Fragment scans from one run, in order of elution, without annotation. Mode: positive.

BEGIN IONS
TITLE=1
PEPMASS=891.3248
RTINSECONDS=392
98.995 16
127.051 12
155.097 12
225.036 100
226.033 8
243.045 42
244.089 10
310.196 7
314.981 6
405.115 32
406.115 11
418.168 6
438.030 7
476.214 9
END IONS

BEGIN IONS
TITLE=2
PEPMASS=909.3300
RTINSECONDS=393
98.992 7
127.051 32
171.020 4
207.025 8
225.036 96
226.040 10
243.048 99
244.050 5
245.054 5
261.062 6
405.117 100
406.121 13
407.121 5
567.188 17
END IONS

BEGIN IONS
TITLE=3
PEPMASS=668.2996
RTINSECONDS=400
127.047 7
155.097 8
165.068 8
182.101 6
194.093 8
260.117 9
280.145 11
308.142 39
309.145 8
326.153 100
327.156 7
488.215 14
622.090 21
650.296 12
END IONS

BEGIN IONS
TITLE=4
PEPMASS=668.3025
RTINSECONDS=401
182.097 14
260.114 13
261.114 6
280.143 14
281.154 6
308.138 37
326.154 100
327.155 14
328.158 8
470.208 6
471.202 5
488.217 13
622.086 23
650.292 5
END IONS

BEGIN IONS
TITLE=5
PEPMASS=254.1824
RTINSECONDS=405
111.093 8
125.086 11
127.082 9
152.124 9
155.098 8
160.088 7
166.143 10
167.133 30
168.128 7
175.970 8
194.152 7
195.130 100
196.136 17
213.166 7
END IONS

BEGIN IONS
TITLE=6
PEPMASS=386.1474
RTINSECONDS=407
117.059 6
120.072 11
134.040 100
155.095 9
155.139 6
159.024 7
162.082 13
164.119 11
171.029 9
176.048 6
228.132 6
229.134 7
231.114 7
289.015 6
END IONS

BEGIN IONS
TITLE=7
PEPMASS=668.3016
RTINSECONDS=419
127.049 8
145.063 6
165.069 10
182.097 14
194.097 6
260.114 9
280.141 13
298.157 5
308.142 38
326.155 100
327.157 27
488.222 18
622.077 17
650.283 8
END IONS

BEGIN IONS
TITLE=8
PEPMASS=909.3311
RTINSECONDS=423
98.992 6
109.036 4
127.050 25
145.057 4
207.023 10
225.036 100
243.048 65
244.050 4
261.058 7
387.106 5
405.116 73
406.119 4
407.118 8
567.197 7
END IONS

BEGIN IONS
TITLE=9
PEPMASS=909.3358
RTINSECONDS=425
98.996 5
127.049 26
128.059 5
207.027 7
208.023 5
225.035 100
226.041 15
243.048 88
244.044 9
261.060 8
405.118 85
406.124 12
407.123 6
567.184 12
END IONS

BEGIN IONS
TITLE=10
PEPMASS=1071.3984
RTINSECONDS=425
127.050 7
166.104 9
207.028 6
225.036 73
226.042 4
243.047 63
244.050 9
325.145 4
405.115 100
406.121 11
567.185 27
568.188 7
729.249 10
730.254 3
END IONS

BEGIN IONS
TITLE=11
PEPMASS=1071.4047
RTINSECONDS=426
127.048 13
166.102 4
225.036 48
226.044 4
243.049 49
244.050 9
261.058 4
405.117 100
406.119 16
407.127 9
567.183 23
568.192 5
585.196 4
729.255 9
END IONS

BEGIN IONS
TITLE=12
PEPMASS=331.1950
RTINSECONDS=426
103.069 2
105.041 3
107.057 2
120.091 100
121.095 16
125.084 3
131.061 10
149.072 4
161.978 2
166.100 17
169.919 2
171.098 2
202.098 2
272.122 2
END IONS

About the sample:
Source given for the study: Colostethus panamansis
Instrument: maXis
Run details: medium: R2A broth; extract: ethyl acetate; setting: ventral skin
Project: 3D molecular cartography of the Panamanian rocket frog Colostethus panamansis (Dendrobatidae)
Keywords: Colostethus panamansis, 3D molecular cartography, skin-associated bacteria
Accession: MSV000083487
